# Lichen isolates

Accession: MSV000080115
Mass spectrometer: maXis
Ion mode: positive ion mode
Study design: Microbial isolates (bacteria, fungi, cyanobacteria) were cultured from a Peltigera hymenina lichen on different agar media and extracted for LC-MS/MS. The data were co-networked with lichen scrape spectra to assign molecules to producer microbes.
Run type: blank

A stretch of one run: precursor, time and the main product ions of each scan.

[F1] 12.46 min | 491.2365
[475.4099,999]|[477.4223,579]|[476.4080,519]|[435.3392,396]|[473.3887,392]|[459.4142,388]|[335.3039,279]|[419.3399,249]|[489.3794,233]|[333.2916,231]|[319.3090,212]|[225.1403,204]|[317.2963,196]|[488.3363,172]|[457.3935,139]|[331.2652,131]|[359.3029,117]|[433.3374,117]|[223.1352,115]|[308.9201,115]|[312.2383,115]|[379.2814,115]|[454.9938,115]|[472.3630,115]|[489.4571,115]|[291.1902,113]|[474.3885,113]|[321.2575,109]|[336.3128,109]|[92.9943,107]|[209.1216,107]|[383.3170,105]|[433.2560,105]|[488.7762,105]|[151.0034,103]|[227.1583,103]

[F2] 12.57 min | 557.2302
[539.4087,999]|[555.3945,839]|[451.3267,730]|[124.9689,679]|[540.4087,562]|[321.3260,421]|[461.4257,406]|[158.9757,402]|[452.3429,375]|[541.4051,359]|[305.1474,347]|[319.2318,332]|[462.4245,297]|[501.3588,297]|[395.2722,285]|[399.2385,285]|[405.3612,285]|[181.0337,277]|[255.1038,273]|[284.2975,269]|[499.3342,269]|[502.3540,250]|[554.3815,250]|[85.0658,238]|[419.7014,238]|[347.9705,234]|[284.1465,230]|[140.9667,226]|[121.0863,222]|[253.1778,222]|[444.6734,219]|[538.8524,219]|[122.9771,215]|[279.1996,211]|[303.7189,211]|[454.3194,211]

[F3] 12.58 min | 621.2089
[321.2392,999]|[319.2244,454]|[322.2456,236]|[320.2257,116]|[337.2331,73]|[556.3826,71]|[200.1341,69]|[463.2332,68]|[454.2982,64]|[305.7140,62]|[164.0733,61]|[180.0757,61]|[195.0647,61]|[232.1527,61]|[363.6852,61]|[589.2759,61]|[179.1122,60]|[457.4002,60]|[518.3714,60]|[321.1461,59]|[309.1618,57]|[547.4148,57]|[201.9911,56]|[221.1568,56]|[265.1635,56]|[213.8715,55]|[294.2083,55]|[308.2317,55]|[510.3054,55]|[578.0486,55]|[596.1760,55]|[233.0645,54]|[316.9512,54]|[336.2144,54]|[338.3333,54]|[352.2162,54]

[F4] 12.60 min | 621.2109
[321.2393,999]|[319.2229,338]|[322.2427,223]|[323.1615,113]|[320.2313,110]|[335.2174,94]|[337.2366,65]|[146.1082,61]|[309.3002,60]|[337.3255,58]|[279.8350,55]|[429.3378,53]|[563.9285,53]|[329.8859,52]|[324.2507,51]|[151.1136,50]|[611.9114,49]|[219.1810,48]|[296.3182,48]|[487.3737,48]|[490.1458,47]|[203.1524,47]|[323.1899,47]|[351.2135,47]|[147.9594,46]|[320.1017,46]|[338.8531,46]|[121.0643,45]|[259.0894,45]|[327.1731,45]|[619.3484,45]|[324.1846,44]|[362.6875,44]|[122.0760,43]|[335.8373,42]|[493.3235,42]

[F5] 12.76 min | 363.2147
[345.3233,999]|[347.3409,647]|[361.3159,605]|[346.3300,352]|[361.1829,340]|[217.1738,336]|[231.1838,311]|[205.1672,302]|[361.2740,269]|[208.2101,256]|[163.0345,244]|[358.2886,239]|[322.1951,231]|[172.0712,227]|[267.2837,223]|[268.1988,223]|[181.0356,218]|[185.0666,218]|[348.1631,218]|[354.2202,218]|[166.1420,214]|[202.9424,214]|[265.0983,214]|[326.2590,214]|[121.0776,210]|[219.1893,210]|[360.3636,210]|[175.1210,206]|[140.0167,202]|[280.0811,202]|[321.2348,202]|[343.2242,202]|[343.3299,202]|[154.0957,197]|[161.1011,197]|[165.0483,197]

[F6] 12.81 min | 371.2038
[268.2635,999]|[269.2704,312]|[369.2943,158]|[369.2456,139]|[333.2798,84]|[355.3190,78]|[280.1413,71]|[233.1543,65]|[238.9950,64]|[191.0135,63]|[325.1207,63]|[130.1276,61]|[134.9784,61]|[137.1374,61]|[240.2551,60]|[345.1987,60]|[168.0820,58]|[212.0561,57]|[307.6936,57]|[340.1586,57]|[225.2033,56]|[301.1686,56]|[103.0081,55]|[329.0875,55]|[202.0249,54]|[272.2330,52]|[355.2234,52]|[319.0039,51]|[332.2869,51]|[350.1754,51]|[215.0314,50]|[222.1166,50]|[229.0787,50]|[249.8476,50]|[329.2518,50]|[119.0189,49]

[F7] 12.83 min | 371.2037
[268.2635,999]|[369.2921,311]|[269.2666,199]|[301.1754,85]|[270.2688,81]|[369.2542,74]|[243.8127,65]|[356.8135,65]|[327.1838,60]|[166.1061,56]|[167.1466,54]|[219.0748,54]|[186.9777,53]|[204.0810,53]|[274.1145,53]|[321.1957,50]|[149.0726,49]|[157.0449,49]|[175.1553,49]|[255.1988,49]|[263.1190,49]|[123.1153,48]|[222.1047,48]|[244.1081,48]|[151.1037,47]|[152.0815,46]|[209.1619,46]|[241.0980,46]|[274.7278,46]|[281.2483,46]|[292.8883,46]|[298.1573,46]|[291.2353,46]|[334.2124,46]|[127.1501,45]|[189.1667,45]

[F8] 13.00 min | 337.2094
[335.2193,999]|[335.3046,894]|[317.2963,391]|[319.3094,348]|[207.1361,223]|[249.1808,219]|[221.1109,178]|[125.0218,158]|[223.1316,133]|[193.1208,113]|[237.1450,108]|[319.2249,108]|[320.3128,95]|[235.1633,89]|[235.1310,84]|[207.1008,80]|[151.0718,79]|[221.1510,78]|[250.1895,72]|[320.2332,68]|[139.0833,63]|[323.6543,63]|[265.1761,62]|[246.9740,60]|[280.1777,58]|[321.2297,58]|[235.1959,57]|[209.1006,56]|[263.2006,56]|[228.2088,55]|[264.1674,55]|[327.7563,55]|[318.2998,54]|[269.0371,53]|[187.1246,52]|[137.1140,51]

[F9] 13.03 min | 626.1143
[321.2462,999]|[333.2044,930]|[337.2369,860]|[319.2237,829]|[623.3583,814]|[624.3568,697]|[165.0917,651]|[553.3773,620]|[134.1033,527]|[212.0152,496]|[210.1097,488]|[338.2323,480]|[331.1891,465]|[480.2898,465]|[505.3350,465]|[303.2719,457]|[177.1177,449]|[160.9017,442]|[349.3040,434]|[343.2339,426]|[363.2102,418]|[140.9674,403]|[313.1550,403]|[324.2237,403]|[605.4559,403]|[197.1547,395]|[215.0720,395]|[254.1473,395]|[344.3225,395]|[356.1894,395]|[233.0720,387]|[235.1671,387]|[317.2199,387]|[349.1887,387]|[375.2182,387]|[610.4146,387]

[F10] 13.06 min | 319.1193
[317.2961,999]|[303.2265,569]|[317.2086,557]|[161.0963,406]|[135.1125,386]|[245.7870,321]|[211.2568,288]|[305.2128,260]|[221.1418,256]|[177.1073,252]|[225.0330,252]|[311.1911,248]|[261.8131,240]|[152.1526,227]|[280.9913,223]|[232.2707,219]|[274.2430,219]|[169.1028,211]|[298.3085,211]|[310.7594,211]|[313.9789,211]|[163.8616,207]|[165.0765,203]|[205.1691,203]|[307.2433,203]

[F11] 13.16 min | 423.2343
[407.3418,999]|[408.3466,385]|[383.3107,165]|[405.3589,147]|[380.2778,136]|[350.3105,111]|[406.3651,111]|[420.3611,111]|[208.9603,101]|[249.1902,99]|[211.2046,94]|[262.2510,93]|[321.2262,88]|[421.3009,87]|[291.0347,85]|[367.2184,85]|[421.3696,84]|[282.9026,82]|[291.2248,82]|[313.1565,82]|[356.6854,82]|[410.9195,82]|[151.0253,80]|[177.1344,80]|[349.2672,80]|[349.2963,79]|[369.2859,79]|[335.7494,77]|[256.0514,76]|[294.1634,76]|[323.1674,76]|[348.2484,76]|[420.8676,74]|[171.0649,73]|[293.1436,73]|[302.0185,73]

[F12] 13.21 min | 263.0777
[261.1304,999]|[261.2144,108]|[263.0791,105]|[141.1282,99]|[143.0427,85]|[260.7836,84]|[173.1225,82]|[180.1691,82]|[216.9706,82]|[135.1171,81]|[163.1541,79]|[165.9753,78]|[199.1525,78]|[150.0999,73]|[188.0952,73]|[121.0955,71]|[177.1313,71]|[261.0729,68]|[105.0685,67]|[226.1600,67]|[187.1247,65]|[236.2185,65]|[111.0429,64]|[207.1719,64]|[177.0980,62]|[153.1289,61]|[174.0928,61]|[161.0935,59]|[146.0746,58]|[88.9042,56]|[241.1165,55]|[245.2246,55]|[194.1844,53]

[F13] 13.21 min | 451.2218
[435.3742,999]|[329.2496,997]|[433.3623,784]|[433.3924,572]|[327.2725,498]|[449.3566,462]|[147.0222,456]|[183.0578,391]|[395.3046,325]|[393.3281,317]|[397.2822,294]|[185.0713,292]|[319.3107,275]|[125.1057,258]|[417.3221,255]|[328.2702,241]|[330.2944,241]|[397.3286,229]|[448.8166,224]|[330.2551,221]|[377.2975,221]|[448.3530,221]|[436.3903,201]|[436.3577,198]|[113.1163,193]|[197.1409,193]|[381.3344,190]|[138.1320,187]|[161.1014,187]|[431.3942,181]|[235.0514,173]|[334.1724,173]|[379.3072,167]|[239.1581,164]|[123.0903,161]|[187.0913,161]

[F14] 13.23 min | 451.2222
[435.3749,999]|[329.2522,883]|[239.1638,778]|[436.3804,442]|[327.2701,437]|[123.0924,365]|[395.3110,293]|[330.2551,277]|[117.0361,275]|[433.3947,267]|[449.3561,264]|[433.3583,252]|[417.3481,247]|[133.0324,239]|[395.2696,236]|[227.1599,229]|[397.2788,205]|[434.3896,205]|[328.2734,200]|[437.3810,187]|[393.3240,185]|[153.0919,175]|[187.0866,175]|[99.0275,172]|[396.3153,172]|[308.2795,170]|[321.3191,170]|[416.3300,170]|[183.0800,167]|[311.2543,167]|[397.3350,167]|[398.3208,164]|[324.2098,162]|[448.2329,159]|[90.8704,157]|[381.3336,157]

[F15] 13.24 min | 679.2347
[397.3233,999]|[321.2400,615]|[239.1590,494]|[319.2261,395]|[337.2321,337]|[382.1863,337]|[249.1811,307]|[677.4661,285]|[677.5723,278]|[196.0917,267]|[461.3401,249]|[452.3459,231]|[359.2539,220]|[385.2389,220]|[580.3521,216]|[179.1101,212]|[309.1861,212]|[166.1036,209]|[609.3517,209]|[631.4678,209]|[188.0215,201]|[362.1456,201]|[534.2361,201]|[158.0867,198]|[243.1575,198]|[572.3441,198]|[635.8014,194]|[188.1005,190]|[261.1518,190]|[295.3083,190]|[511.2721,187]|[264.2307,183]|[357.1445,183]|[437.3671,183]|[83.8822,179]|[149.1164,179]

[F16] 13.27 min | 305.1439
[259.2420,999]|[303.2301,729]|[106.0747,651]|[260.2454,617]|[303.1334,599]|[222.7489,556]|[239.1611,539]|[239.1889,512]|[274.1607,504]|[303.1653,478]|[105.0747,469]|[87.8788,460]|[216.0862,460]|[268.8024,460]|[153.9699,452]|[169.0924,452]|[191.1814,452]|[124.0586,443]|[231.1286,443]|[258.2443,434]|[285.1882,434]|[271.2487,426]|[211.1499,417]|[271.1405,417]|[286.2538,417]|[205.8905,408]|[68.8886,400]|[149.0241,400]|[196.0722,400]|[288.2068,400]|[95.0885,391]|[146.0722,391]|[303.1960,391]|[240.1348,382]|[291.2048,382]

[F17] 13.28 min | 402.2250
[399.3242,999]|[400.3253,327]|[283.2604,296]|[284.2653,151]|[151.0695,92]|[383.2960,83]|[337.2282,74]|[329.1658,66]|[381.2776,66]|[305.2504,65]|[391.7076,63]|[273.0940,57]|[337.8683,56]|[135.0524,55]|[399.0288,54]|[285.2747,53]|[177.0517,52]|[129.0356,51]|[151.1087,51]|[179.0541,51]|[183.0282,51]|[200.1059,50]|[385.2026,50]|[93.0635,49]|[128.0314,48]|[147.0159,48]|[245.0911,48]|[304.1880,48]|[345.2838,48]|[109.0990,46]|[189.0183,46]|[400.4010,46]|[156.9078,45]|[221.2484,45]|[302.1365,45]|[361.7708,45]

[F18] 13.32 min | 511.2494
[509.4112,999]|[421.3570,367]|[455.3487,302]|[422.3606,284]|[508.4009,282]|[459.4093,262]|[478.4295,251]|[259.1303,213]|[217.1013,208]|[492.4225,206]|[477.4254,199]|[227.1552,197]|[453.3445,184]|[317.2952,172]|[225.1438,170]|[509.3464,170]|[295.1920,166]|[456.3499,166]|[491.4029,159]|[455.3589,155]|[473.4061,155]|[490.3572,155]|[497.3853,148]|[367.3053,146]|[121.0752,141]|[443.2808,137]|[141.1063,134]|[404.2499,134]|[474.7668,134]|[187.1138,130]|[319.3086,130]|[508.4526,130]|[155.0931,128]|[436.3354,128]|[293.2062,125]|[111.0786,123]

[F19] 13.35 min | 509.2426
[491.4068,999]|[507.3923,953]|[507.4670,804]|[421.3631,777]|[455.3542,428]|[333.2841,360]|[489.3869,360]|[141.1015,346]|[471.4025,338]|[490.3922,334]|[496.3958,315]|[319.3039,308]|[419.3367,304]|[405.3229,300]|[113.0401,293]|[335.3055,293]|[423.3742,285]|[451.3402,285]|[133.0280,282]|[169.0380,278]|[252.1588,278]|[367.7803,278]|[456.3545,278]|[493.3921,278]|[488.4048,274]|[329.2376,267]|[507.2314,263]|[433.3277,255]|[457.1954,248]|[111.0094,240]|[193.0765,240]|[473.3773,237]|[208.1096,233]|[217.1027,233]|[221.1979,233]|[385.2622,233]

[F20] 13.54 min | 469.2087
[467.4109,999]|[379.3126,580]|[381.2889,505]|[383.3063,451]|[453.3319,427]|[380.3168,419]|[449.3860,415]|[435.3727,403]|[452.3521,399]|[455.3143,329]|[161.0979,317]|[173.0759,306]|[239.1663,306]|[449.3431,286]|[451.3492,286]|[451.4008,278]|[393.2860,270]|[423.1537,262]|[467.2566,262]|[411.3455,255]|[451.3418,251]|[351.2862,227]|[188.8549,223]|[255.1775,223]|[61.0118,215]|[250.2600,215]|[122.0672,212]|[427.3154,212]|[414.7213,208]|[466.4231,208]|[354.3705,204]|[121.0731,200]|[159.1220,200]|[204.0811,200]|[333.2528,200]|[342.2727,200]

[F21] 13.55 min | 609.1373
[321.2364,999]|[337.2334,827]|[319.2279,580]|[322.2421,415]|[607.3206,411]|[391.2077,368]|[315.1939,360]|[291.1929,341]|[606.4802,298]|[321.1996,290]|[293.2080,282]|[607.4933,278]|[221.1538,251]|[277.2177,235]|[207.1062,227]|[405.1911,227]|[451.3082,227]|[550.0909,227]|[607.4702,227]|[338.2161,223]|[544.4386,215]|[564.7018,215]|[346.2833,212]|[557.2843,212]|[239.2013,208]|[364.0990,208]|[389.3362,208]|[606.0670,208]|[606.5374,208]

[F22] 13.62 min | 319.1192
[317.2084,999]|[317.2925,452]|[303.2328,404]|[263.2318,371]|[283.2040,338]|[108.0652,314]|[187.1246,309]|[248.0856,305]|[235.2893,295]|[262.2027,295]|[189.0298,285]|[116.0305,281]|[293.3583,281]|[294.1463,281]|[177.1310,271]|[303.9725,271]|[309.2278,271]|[299.8813,266]|[196.1193,262]|[297.7208,262]|[166.0726,257]|[296.2048,257]|[123.0939,252]|[242.1868,252]|[174.1451,247]|[282.2402,247]|[287.2646,247]|[310.7030,247]|[89.0600,243]|[151.0180,243]|[259.0699,243]|[282.1901,243]

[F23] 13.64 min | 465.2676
[447.4116,999]|[448.4109,983]|[449.3615,845]|[463.3726,790]|[462.4213,637]|[463.4037,598]|[463.3475,576]|[423.3792,500]|[148.9778,423]|[451.3240,390]|[288.2234,357]|[413.3560,357]|[432.3448,346]|[293.2220,340]|[460.3711,340]|[265.2668,324]|[149.1055,318]|[445.4119,318]|[305.2322,313]|[404.2896,313]|[147.0455,307]|[365.1550,307]|[309.2917,302]|[111.1184,296]|[173.0719,296]|[393.2910,296]|[103.0544,291]|[174.0191,291]|[305.7900,291]|[149.0288,285]|[359.2574,280]|[373.1777,280]|[308.3230,274]|[327.2087,269]|[333.2269,269]|[406.2528,269]

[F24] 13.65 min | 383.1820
[381.2901,999]|[381.3290,637]|[381.1982,351]|[363.7452,347]|[381.2407,315]|[329.2459,308]|[322.2485,301]|[331.2185,283]|[367.3000,243]|[165.0176,229]|[380.3243,226]|[338.3106,222]|[329.2820,218]|[380.3719,211]|[173.1328,204]|[184.0229,201]|[338.2704,201]|[366.3292,201]|[205.1085,197]|[337.6886,193]|[320.0443,190]|[335.2108,190]|[299.0925,186]|[323.2509,186]|[373.7392,186]|[147.0841,183]|[148.0633,183]|[158.1066,183]|[293.1469,183]|[312.0832,183]|[281.2747,179]|[291.1806,179]|[306.3331,179]|[362.2929,179]|[365.2549,179]|[197.1352,175]

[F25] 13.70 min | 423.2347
[407.3443,999]|[383.3051,278]|[408.3464,270]|[405.3733,229]|[421.3633,175]|[350.3078,137]|[173.0751,91]|[349.2954,91]|[421.2822,88]|[287.1970,84]|[229.1718,83]|[122.0901,81]|[406.3635,81]|[159.1167,80]|[370.3010,78]|[225.1505,77]|[332.2103,77]|[333.1905,77]|[130.1365,75]|[185.0178,75]|[387.3508,75]|[390.3414,75]|[305.7516,74]|[115.0547,73]|[216.0918,73]|[231.1344,73]|[286.0716,73]|[231.1707,71]|[379.3352,71]|[261.0341,70]|[123.1203,68]|[334.1903,68]|[180.0246,67]|[320.1191,67]|[361.2831,67]|[111.0890,65]

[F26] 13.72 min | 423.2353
[407.3446,999]|[408.3457,232]|[402.3566,143]|[421.3611,118]|[370.2874,114]|[421.4315,111]|[420.3753,108]|[349.2994,105]|[384.3117,105]|[320.2948,101]|[321.2414,100]|[369.2919,100]|[405.3582,100]|[299.2876,98]|[383.3053,88]|[167.1285,85]|[286.9207,85]|[368.1009,85]|[124.9802,82]|[420.3145,81]|[212.0154,79]|[347.2925,79]|[325.3251,75]|[205.0744,74]|[371.2273,74]|[379.1339,74]|[355.2886,73]|[272.7321,72]|[285.0930,72]|[344.2045,72]|[159.0641,69]|[257.0717,69]|[291.2361,69]|[333.2805,69]|[177.1310,66]|[405.3183,66]

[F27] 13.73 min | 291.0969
[183.1412,999]|[289.1768,888]|[137.0604,832]|[145.0876,832]|[281.7393,832]|[289.2516,791]|[201.1629,777]|[111.0576,763]|[251.2083,763]|[143.0832,749]|[52.0133,721]|[173.1355,707]|[159.0265,694]|[130.0775,680]|[160.1321,680]|[213.1645,652]|[177.1681,638]|[135.8700,624]|[174.1321,624]|[162.1007,611]|[235.2863,611]|[255.2305,611]|[109.1031,596]|[275.1897,596]|[254.0364,583]|[109.0303,569]|[255.2019,569]|[190.1589,555]|[195.1701,555]|[227.1667,555]|[230.1945,555]|[271.2223,555]|[250.1936,541]|[253.1869,541]|[99.9386,527]|[175.0499,527]

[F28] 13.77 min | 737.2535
[383.3082,999]|[439.3735,861]|[437.3919,762]|[438.3951,353]|[440.3761,301]|[384.3142,286]|[438.3568,284]|[321.2382,239]|[385.3078,228]|[397.3289,208]|[421.3584,188]|[337.2337,183]|[381.3311,165]|[422.3648,163]|[455.4445,163]|[333.2778,143]|[425.3546,134]|[421.2436,127]|[437.2877,127]|[441.3790,127]|[733.5334,127]|[272.0620,119]|[579.3884,119]|[437.1046,112]|[317.2165,110]|[65.0484,109]|[319.2261,109]|[556.7010,109]|[321.6987,101]|[179.0966,100]|[194.9310,98]|[315.2663,98]|[382.4078,96]|[173.0202,94]|[284.7368,94]|[509.3384,94]

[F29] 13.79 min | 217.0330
[215.1552,999]|[179.0859,825]|[196.1305,813]|[163.1260,721]|[177.1056,697]|[124.9913,662]|[148.0246,604]|[189.0462,604]|[205.1257,604]|[163.0853,581]|[100.0480,558]|[215.1800,558]|[157.9690,546]|[213.0744,546]|[177.1628,534]|[168.0817,500]|[186.1077,500]|[154.0685,488]|[176.0915,476]|[185.0530,476]|[190.1451,476]|[197.1268,476]|[97.1097,453]|[200.1263,453]|[135.9210,442]|[197.9744,442]|[112.1172,418]|[215.0779,418]|[173.7908,407]|[201.0443,407]

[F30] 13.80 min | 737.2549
[383.3094,999]|[439.3724,722]|[437.3940,471]|[437.3554,311]|[440.3747,280]|[384.3111,245]|[438.3885,200]|[421.3622,181]|[337.2376,135]|[422.3568,121]|[455.4262,113]|[382.2754,93]|[321.2345,88]|[295.1029,87]|[329.2966,86]|[125.0225,81]|[363.2520,81]|[327.2519,78]|[379.2191,78]|[705.3870,77]|[106.0725,76]|[337.1549,76]|[701.1698,76]|[170.0123,74]|[397.3277,74]|[301.1648,73]|[309.0703,73]|[425.2520,73]|[441.2956,73]|[170.1992,71]|[723.5166,71]|[425.3619,70]|[439.3085,70]|[719.1761,70]|[373.3431,67]|[385.3055,67]

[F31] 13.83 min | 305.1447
[303.2269,999]|[231.1447,386]|[259.2424,320]|[250.1150,312]|[195.1118,243]|[264.2339,243]|[297.2301,239]|[189.9696,235]|[257.1292,224]|[154.0810,216]|[149.1091,212]|[160.1277,204]|[181.1228,204]|[226.1540,204]|[255.1670,204]|[268.1924,204]|[292.2007,204]|[151.0450,201]|[263.2158,201]|[141.1637,197]|[95.0847,193]|[149.1334,193]|[177.0702,193]|[228.0766,193]|[167.1106,189]|[109.0989,185]|[261.9709,185]|[130.1548,181]|[282.1970,181]|[289.2314,181]|[302.9187,181]|[133.1004,178]|[189.1585,178]|[290.2206,174]

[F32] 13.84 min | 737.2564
[383.3088,999]|[384.3144,754]|[437.3908,710]|[439.3709,654]|[438.3952,443]|[438.3435,376]|[440.3730,376]|[337.2339,360]|[438.3577,274]|[397.3216,269]|[421.3572,265]|[441.3705,221]|[415.3698,154]|[319.2229,148]|[321.2421,130]|[153.0500,126]|[442.3509,113]|[386.3177,111]|[322.1631,106]|[395.2052,106]|[735.5049,104]|[312.2628,98]|[432.3036,96]|[440.2820,96]|[400.3218,95]|[675.2945,93]|[187.0908,91]|[527.3727,91]|[184.2094,89]|[315.2629,89]|[387.1867,89]|[407.3610,89]|[429.3376,89]|[444.1820,89]|[425.2669,87]|[457.3018,87]

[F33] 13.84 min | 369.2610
[324.3258,999]|[369.2587,563]|[305.2484,277]|[327.2295,274]|[325.3312,221]|[267.1081,192]|[333.1929,192]|[360.6698,168]|[327.1945,165]|[148.0780,159]|[151.1502,159]|[279.1826,156]|[313.2473,156]|[364.9689,156]|[191.0080,153]|[259.2142,153]|[307.2621,147]|[292.0578,144]|[351.2188,144]|[225.0777,141]|[268.2217,141]|[268.2563,141]|[331.2751,138]|[335.1578,138]|[301.2134,136]|[309.8057,136]|[315.2696,136]|[139.9767,133]|[349.1927,133]|[279.2292,130]|[367.2491,130]|[76.9953,127]|[109.1072,127]|[281.1047,127]|[295.2442,127]|[357.7878,127]

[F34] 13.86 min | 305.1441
[303.2338,999]|[298.2605,526]|[259.2403,391]|[220.8223,374]|[199.1020,362]|[289.1469,362]|[281.9898,351]|[184.1770,345]|[203.1779,339]|[267.2611,333]|[122.0584,327]|[185.1371,327]|[269.7266,327]|[222.1819,315]|[301.6904,310]|[190.1728,304]|[229.1661,298]|[245.1728,298]|[257.2281,298]|[288.1595,292]|[297.0724,286]|[303.1950,286]|[184.7799,274]|[223.1709,274]|[61.0911,269]|[242.7542,269]|[244.1983,269]

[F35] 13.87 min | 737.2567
[383.3080,999]|[439.3711,763]|[437.3906,640]|[440.3653,330]|[421.3622,239]|[438.3932,227]|[384.3116,217]|[425.3521,155]|[397.3182,118]|[422.3629,118]|[609.6438,101]|[441.3655,99]|[569.3389,97]|[435.4463,94]|[442.3008,92]|[321.2468,91]|[385.3122,91]|[465.3772,91]|[428.6617,89]|[622.3734,89]|[113.0719,87]|[207.1347,87]|[307.2364,87]|[305.2511,85]|[398.3135,85]|[174.8894,82]|[389.9135,82]|[411.1419,82]|[735.4621,82]|[297.8070,80]|[350.1549,80]|[424.3077,80]|[133.0660,79]|[291.2014,79]|[436.2771,79]|[452.3105,79]

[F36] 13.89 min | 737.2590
[439.3720,999]|[437.3898,905]|[383.3081,672]|[438.3983,413]|[384.3130,350]|[421.3553,244]|[440.3744,238]|[438.3546,221]|[385.3071,205]|[319.2269,195]|[455.4338,190]|[337.2321,179]|[441.3734,143]|[187.0897,133]|[381.3349,130]|[423.3746,125]|[442.1877,125]|[184.7852,120]|[423.2870,118]|[382.2952,110]|[329.2679,104]|[397.3282,98]|[424.3006,96]|[271.1372,94]|[421.7258,94]|[625.9882,94]|[435.3215,93]|[438.2767,93]|[578.2203,91]|[151.0841,89]|[735.5106,89]|[285.0259,83]|[243.2319,81]|[290.0443,81]|[375.2879,81]|[381.2763,81]

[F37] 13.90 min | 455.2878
[453.3848,999]|[435.3720,654]|[397.3242,643]|[383.3086,573]|[437.4276,512]|[436.3781,401]|[437.3541,372]|[452.3906,356]|[123.0929,347]|[319.3027,309]|[308.2797,295]|[438.4195,226]|[365.3387,210]|[438.3524,194]|[453.2206,185]|[398.3259,181]|[421.3925,155]|[364.3354,149]|[328.2696,137]|[436.4161,133]|[420.4012,131]|[293.2902,129]|[187.0864,126]|[194.9449,122]|[434.3961,119]|[321.3331,113]|[84.9886,108]|[214.8911,108]|[245.1663,108]|[382.3338,106]|[452.3106,106]|[175.1552,104]|[342.1839,104]|[241.1936,102]|[264.1917,102]|[317.7555,102]

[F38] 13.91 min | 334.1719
[249.1819,999]|[193.1207,389]|[235.1630,361]|[319.2248,344]|[151.0709,342]|[221.1089,298]|[193.0857,288]|[167.0668,283]|[263.1671,259]|[181.0796,255]|[137.0573,221]|[221.1477,208]|[332.2900,197]|[209.1100,186]|[223.1328,186]|[125.0219,177]|[179.1104,177]|[165.0901,173]|[220.1748,154]|[179.0612,147]|[182.1244,136]|[174.9419,134]|[261.1274,130]|[165.0489,128]|[235.1285,128]|[207.1340,123]|[208.1067,121]|[332.3329,121]|[123.0784,119]|[162.0246,119]|[209.1528,119]|[162.1868,117]|[163.0803,117]|[232.2069,117]|[274.9222,117]|[121.0992,115]

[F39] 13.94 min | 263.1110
[261.1318,999]|[261.2292,94]|[233.0052,89]|[246.0833,89]|[243.1697,86]|[255.8699,86]|[109.1051,85]|[130.1570,85]|[144.0465,80]|[147.1179,79]|[96.0866,77]|[161.0937,76]|[177.1230,76]|[143.0998,73]|[219.1395,70]|[123.0740,68]|[221.0794,68]|[223.9325,68]|[261.1982,65]|[189.0544,64]|[182.9176,62]|[98.9838,61]|[183.1788,61]|[220.2162,59]|[206.0817,58]|[219.2102,56]|[178.1310,54]|[207.1288,54]|[247.2368,53]

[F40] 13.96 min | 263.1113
[261.1309,999]|[261.1758,96]|[170.1837,71]|[46.0363,66]|[149.0240,61]|[243.2225,56]|[221.1476,51]|[245.2250,51]|[121.0730,50]|[121.1014,50]|[109.1009,49]|[137.0185,49]|[147.0911,48]|[248.1766,47]|[200.9766,46]|[247.2368,46]|[163.1438,45]|[169.1079,44]|[191.1372,44]|[149.1285,43]|[177.1416,40]|[231.1557,40]|[237.1921,39]|[260.9667,39]|[263.1124,39]|[156.9850,38]|[179.0966,38]|[246.1396,38]
